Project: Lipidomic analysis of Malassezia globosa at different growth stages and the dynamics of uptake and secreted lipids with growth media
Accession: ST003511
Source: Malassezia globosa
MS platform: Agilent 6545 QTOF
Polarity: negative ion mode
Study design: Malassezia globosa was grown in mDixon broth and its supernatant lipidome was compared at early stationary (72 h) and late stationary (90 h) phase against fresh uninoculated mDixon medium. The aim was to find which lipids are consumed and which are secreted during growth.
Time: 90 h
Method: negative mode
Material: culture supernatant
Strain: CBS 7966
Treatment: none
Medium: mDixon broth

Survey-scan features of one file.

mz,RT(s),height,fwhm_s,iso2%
391.287,112,5.1e4,3,5
783.580,112,9.6e3,3,25
325.185,113,3.7e3,4,-
465.287,114,1.1e4,3,-
419.282,114,9.6e3,3,-
309.175,121,5.0e3,5,-
265.149,121,8.4e3,4,-
313.240,121,5.5e3,3,-
275.169,121,3.0e3,5,-
312.173,121,6.3e3,4,-
434.297,121,4.3e3,5,-
421.228,121,3.3e3,5,-
325.186,122,3.6e4,4,-
805.562,122,1.2e4,4,18
454.283,122,1.2e4,4,6
1183.859,122,9.4e3,3,35
827.587,122,7.5e3,3,18
703.463,122,6.2e3,4,17
731.495,122,4.9e3,4,23
297.154,122,4.5e3,5,-
578.302,122,4.0e3,3,-
479.301,122,3.8e3,6,-
550.292,122,2.8e3,4,-
783.583,122,4.9e5,3,24
392.291,122,3.6e5,4,2
437.293,122,2.2e5,4,5
427.264,122,5.0e4,4,32
435.294,122,1.9e4,5,-
808.579,122,9.1e3,3,-
551.288,122,5.4e3,4,-
476.302,122,2.9e3,4,80
507.294,122,2.7e3,5,-
391.291,122,5.0e5,6,-
809.577,122,4.0e4,3,20
311.170,122,3.0e4,4,-
339.201,122,2.2e4,4,7
481.299,122,5.5e3,5,-
579.299,122,3.9e3,3,30
821.536,122,3.5e3,4,20
471.271,122,2.7e3,5,40
438.335,122,2.6e3,4,-
506.297,122,2.6e3,4,-
717.480,123,6.8e3,4,19
813.590,123,5.8e3,3,24
463.289,123,4.1e3,5,-
505.297,123,2.9e3,5,-
489.305,123,2.6e3,3,-
505.280,123,3.6e3,5,-
139.007,123,3.4e3,4,-
381.234,123,2.5e3,5,-
467.303,123,8.2e3,3,-
293.180,123,6.9e3,5,-
337.207,123,3.2e3,5,-
852.599,124,3.8e3,3,23
523.304,125,2.7e3,3,-
460.308,126,1.8e4,3,7
315.255,127,4.7e3,4,-
430.297,130,8.2e3,7,-
134.865,131,1.1e4,221,-
334.240,134,1.4e4,3,3
358.240,136,3.3e3,3,-
310.240,153,6.8e3,4,-
591.356,154,1.5e4,4,9
419.282,154,2.6e3,3,-
169.834,158,2.5e3,20,-
248.972,162,3.5e3,271,-
982.990,165,2.9e3,44,-
465.287,168,1.3e4,4,-
419.282,172,2.4e5,3,4
455.259,172,8.1e3,3,32
298.240,172,5.0e3,3,-
463.289,172,4.4e3,3,-
839.570,173,2.2e4,2,18
325.186,173,5.3e3,3,-
311.170,173,4.2e3,4,-
339.201,173,3.6e3,4,-
336.256,182,3.5e4,4,4
360.256,182,4.3e3,4,18
1035.993,184,3.5e3,127,-
283.265,192,3.1e3,77,-
170.833,192,3.6e3,96,-
297.244,197,2.6e3,5,-
1033.988,198,8.2e4,100,-
386.272,198,2.8e3,4,-
324.256,198,2.8e3,4,-
123.902,201,3.5e3,30,-
982.990,204,3.0e3,51,-
336.256,214,2.6e3,4,-
435.313,215,2.7e3,4,-
312.256,225,1.1e5,4,2
625.520,225,2.7e3,3,-
968.005,231,4.1e3,104,-
271.229,246,9.6e3,5,-
338.272,255,7.5e4,4,3
172.830,264,3.0e3,78,-
326.271,267,3.6e3,4,-
338.271,268,4.7e3,5,-
271.229,269,4.1e3,4,-
838.586,275,2.5e3,4,25
125.900,276,3.3e3,8,-
